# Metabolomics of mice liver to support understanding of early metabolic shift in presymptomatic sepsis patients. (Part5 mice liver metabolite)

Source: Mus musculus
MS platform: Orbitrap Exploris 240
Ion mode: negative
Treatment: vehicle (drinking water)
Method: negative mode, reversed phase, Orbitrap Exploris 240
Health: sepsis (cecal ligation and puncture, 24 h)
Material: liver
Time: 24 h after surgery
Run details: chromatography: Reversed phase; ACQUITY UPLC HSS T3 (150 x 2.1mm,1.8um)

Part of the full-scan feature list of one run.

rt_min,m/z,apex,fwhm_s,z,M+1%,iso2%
9.73,519.779,4.8e4,15,-,-,-
9.73,130.984,3.5e4,14,-,-,-
9.73,330.827,3.3e4,14,-,-,-
9.74,654.805,3.8e4,18,-,-,-
9.74,468.816,3.5e4,15,-,-,-
9.75,146.884,3.8e4,15,-,-,-
9.75,518.831,3.7e4,14,-,-,-
9.75,166.994,3.5e4,5,-,-,-
9.75,517.779,3.4e4,16,-,-,-
9.76,624.707,4.4e4,18,-,-,-
9.76,327.906,3.8e4,18,-,-,-
9.76,248.922,3.4e4,12,-,-,-
9.76,159.887,3.2e4,17,-,-,-
9.77,102.933,8.0e4,8,-,-,-
9.77,426.829,4.0e4,10,-,-,-
9.77,121.923,3.8e4,47,-,-,-
9.77,790.694,3.8e4,9,-,-,-
9.77,86.947,3.7e4,11,-,-,-
9.77,165.894,3.6e4,6,-,-,-
9.78,289.895,4.5e4,66,-,-,-
9.78,616.768,3.7e4,11,-,-,-
9.79,591.762,3.9e4,5,-,-,-
9.79,189.940,3.5e4,15,-,-,-
9.79,100.953,3.3e4,14,-,-,-
9.79,657.716,3.3e4,5,-,-,-
9.79,176.949,3.2e4,7,-,-,-
9.80,224.909,4.9e4,90,-,-,-
9.80,464.803,4.4e4,120,-,-,-
9.80,384.874,4.2e4,5,-,-,-
9.80,214.880,3.2e4,14,-,-,-
9.82,458.862,4.9e4,25,-,-,-
9.82,464.164,3.9e4,10,-,-,-
9.82,218.952,3.6e4,13,-,-,-
9.82,526.809,3.2e4,5,-,-,-
9.84,353.213,5.1e4,4,-,-,-
9.84,123.911,4.1e4,7,-,-,-
9.84,182.902,3.4e4,19,-,-,-
9.85,557.871,4.3e4,24,-,-,-
9.85,489.826,3.7e4,19,-,-,-
9.86,172.894,4.8e4,93,-,-,-
9.86,550.799,4.1e4,5,-,-,-
9.86,582.881,3.7e4,29,-,-,-
9.86,394.818,3.5e4,13,-,-,-
9.86,464.880,3.2e4,9,-,-,-
9.87,147.942,3.5e4,18,-,-,-
9.87,266.896,3.4e4,31,-,-,-
9.87,544.818,3.4e4,19,-,-,-
9.88,251.915,4.1e4,11,-,-,-
9.88,195.855,3.6e4,7,-,-,-
9.89,223.901,1.1e5,10,-,-,-
9.90,594.838,3.2e4,10,-,-,-
9.91,654.806,3.7e4,11,-,-,-
9.91,432.182,3.3e4,6,-,-,-
9.91,328.891,3.2e4,4,-,-,-
9.92,617.768,3.8e4,4,-,-,-
9.92,539.826,3.3e4,11,-,-,-
9.94,519.778,4.1e4,7,-,-,-
9.94,231.871,3.8e4,22,-,-,-
9.94,344.864,3.3e4,5,-,-,-
9.96,102.934,7.6e4,8,-,-,-
9.96,206.855,6.1e4,20,-,-,-
9.96,186.934,3.8e4,31,-,-,-
9.97,250.884,4.7e4,76,-,-,-
9.98,130.937,2.2e5,3,-,-,-
9.98,134.895,2.1e5,3,-,-,-
9.98,498.785,1.9e5,3,-,-,-
9.98,488.829,1.7e5,3,-,-,-
9.98,163.897,1.7e5,4,-,-,-
9.98,219.951,1.7e5,21,-,-,-
9.98,262.858,1.7e5,3,-,-,-
9.98,201.867,1.6e5,5,-,-,-
9.98,223.901,1.5e5,14,-,-,-
9.98,235.827,1.5e5,5,-,-,-
9.98,241.914,1.4e5,5,-,-,-
9.98,147.947,1.4e5,3,-,-,-
9.98,102.932,1.4e5,5,-,-,-
9.98,406.862,1.3e5,3,-,-,-
9.98,132.923,1.2e5,5,-,-,-
9.98,83.931,1.2e5,5,-,-,-
9.98,184.856,1.1e5,3,-,-,-
9.98,678.795,1.1e5,4,-,-,-
9.98,259.872,1.1e5,5,-,-,-
9.98,158.939,8.5e4,9,-,-,-
9.98,127.942,8.2e4,9,-,-,-
9.98,86.947,7.9e4,7,-,-,-
9.98,114.949,7.6e4,7,-,-,-
9.98,142.929,7.4e4,5,-,-,-
9.98,174.926,6.8e4,6,-,-,-
9.98,202.929,5.8e4,5,-,-,-
9.98,263.866,5.5e4,78,-,-,-
9.98,223.951,5.3e4,180,-,-,-
9.98,308.864,5.0e4,17,-,-,-
9.98,165.894,4.8e4,7,-,-,-
9.98,342.825,4.7e4,9,-,-,-
9.98,390.872,4.5e4,45,-,-,-
9.98,611.717,4.4e4,21,-,-,-
9.98,178.961,4.4e4,6,-,-,-
9.98,131.935,4.4e4,4,-,-,-
9.98,131.944,4.2e4,11,-,-,-
9.98,556.721,4.1e4,4,-,-,-
9.98,321.872,3.9e4,6,-,-,-
9.98,302.874,3.9e4,9,-,-,-
9.98,517.779,3.8e4,4,-,-,-
9.98,417.849,3.6e4,9,-,-,-
9.98,218.868,3.6e4,10,-,-,-
9.98,306.925,3.5e4,9,-,-,-
9.98,290.890,3.3e4,15,-,-,-
9.98,679.705,3.2e4,8,-,-,-
9.99,596.010,2.1e5,3,1,33,58
9.99,159.887,3.5e4,16,-,-,-
9.99,348.839,3.3e4,7,-,-,-
10.00,176.949,4.5e4,50,-,-,-
10.00,187.873,3.4e4,8,-,-,-
10.01,426.829,3.8e4,13,-,-,-
10.02,588.331,1.7e5,4,1,37,-
10.02,407.187,1.3e5,7,-,-,-
10.02,475.175,5.8e4,6,-,-,-
10.02,238.858,4.3e4,9,-,-,-
10.02,543.163,4.0e4,4,-,-,-
10.02,271.874,3.5e4,40,-,-,-
10.02,166.994,3.4e4,7,-,-,-
10.03,183.848,1.8e5,17,-,-,-
10.03,128.878,1.4e5,11,-,-,-
10.03,632.319,6.5e4,4,-,-,-
10.03,210.867,5.0e4,28,-,-,-
10.03,553.118,4.5e4,7,-,-,-
10.03,485.131,4.5e4,9,-,-,-
10.03,424.178,4.5e4,9,-,-,-
10.03,112.988,4.5e4,5,-,-,-
10.03,384.874,4.2e4,24,-,-,-
10.03,171.947,4.0e4,28,-,-,-
10.03,689.093,3.6e4,6,-,-,-
10.05,151.884,6.6e4,43,-,-,-
10.05,164.836,6.1e4,13,-,-,-
10.05,386.104,4.5e4,3,-,-,-
10.05,370.041,4.3e4,3,-,-,-
10.05,710.259,3.5e4,3,-,-,-
10.05,141.936,3.5e4,26,-,-,-
10.06,341.076,7.6e4,4,-,-,-
10.06,376.119,5.1e4,3,-,-,-
10.06,318.070,5.0e4,3,-,-,-
10.06,380.069,4.3e4,3,-,-,-
10.07,390.098,6.8e4,4,-,-,-
10.07,617.768,4.3e4,5,-,-,-
10.07,147.935,3.6e4,21,-,-,-
10.08,541.824,4.3e4,21,-,-,-
10.09,260.917,5.1e4,128,-,-,-
10.09,188.888,3.9e4,29,-,-,-
10.09,306.908,3.8e4,14,-,-,-
10.10,219.951,1.1e5,13,-,-,-
10.10,530.793,3.9e4,6,-,-,-
10.10,146.884,3.4e4,5,-,-,-
10.10,363.882,3.3e4,4,-,-,-
10.10,214.926,3.3e4,11,-,-,-
10.11,165.895,4.8e4,5,-,-,-
10.11,201.867,4.1e4,4,-,-,-
10.11,561.865,3.2e4,7,-,-,-
10.12,102.933,6.9e4,7,-,-,-
10.12,178.904,4.6e4,51,-,-,-
10.12,451.808,4.1e4,17,-,-,-
10.12,518.831,3.4e4,11,-,-,-
10.12,654.721,3.3e4,5,-,-,-
10.12,553.876,3.3e4,15,-,-,-
10.12,398.887,3.3e4,21,-,-,-
10.13,228.897,4.1e4,14,-,-,-
10.13,248.922,3.6e4,19,-,-,-
10.13,557.871,3.6e4,15,-,-,-
10.14,342.854,4.5e4,13,-,-,-
10.14,75.009,3.5e4,5,-,-,-
10.14,402.851,3.3e4,5,-,-,-
10.16,324.835,5.4e4,28,-,-,-
10.16,318.798,4.3e4,35,-,-,-
10.16,216.871,4.1e4,30,-,-,-
10.16,130.984,3.6e4,17,-,-,-
10.16,293.179,3.4e4,12,-,-,-
10.16,468.816,3.3e4,5,-,-,-
10.17,223.901,1.2e5,19,-,-,-
10.17,147.942,3.4e4,14,-,-,-
10.17,324.908,3.4e4,6,-,-,-
10.17,117.000,3.3e4,23,-,-,-
10.18,483.792,3.6e4,3,-,-,-
10.19,576.863,5.3e4,14,-,-,-
10.19,209.919,4.6e4,7,-,-,-
10.19,270.971,4.5e4,132,-,-,-
10.19,417.849,3.8e4,7,-,-,-
10.19,238.858,3.7e4,7,-,-,-
10.19,218.952,3.6e4,32,-,-,-
10.19,173.876,3.4e4,9,-,-,-
10.19,372.902,3.4e4,7,-,-,-
10.19,414.851,3.4e4,7,-,-,-
10.20,133.904,4.5e4,82,-,-,-
10.20,156.895,3.3e4,14,-,-,-
10.20,178.961,3.3e4,7,-,-,-
10.21,519.778,5.0e4,9,-,-,-
10.21,274.960,4.0e4,14,-,-,-
10.21,157.863,3.9e4,18,-,-,-
10.22,204.018,4.5e4,69,-,-,-
10.23,147.935,3.2e4,7,-,-,-
10.24,462.878,8.6e4,49,-,-,-
10.24,355.849,3.3e4,7,-,-,-
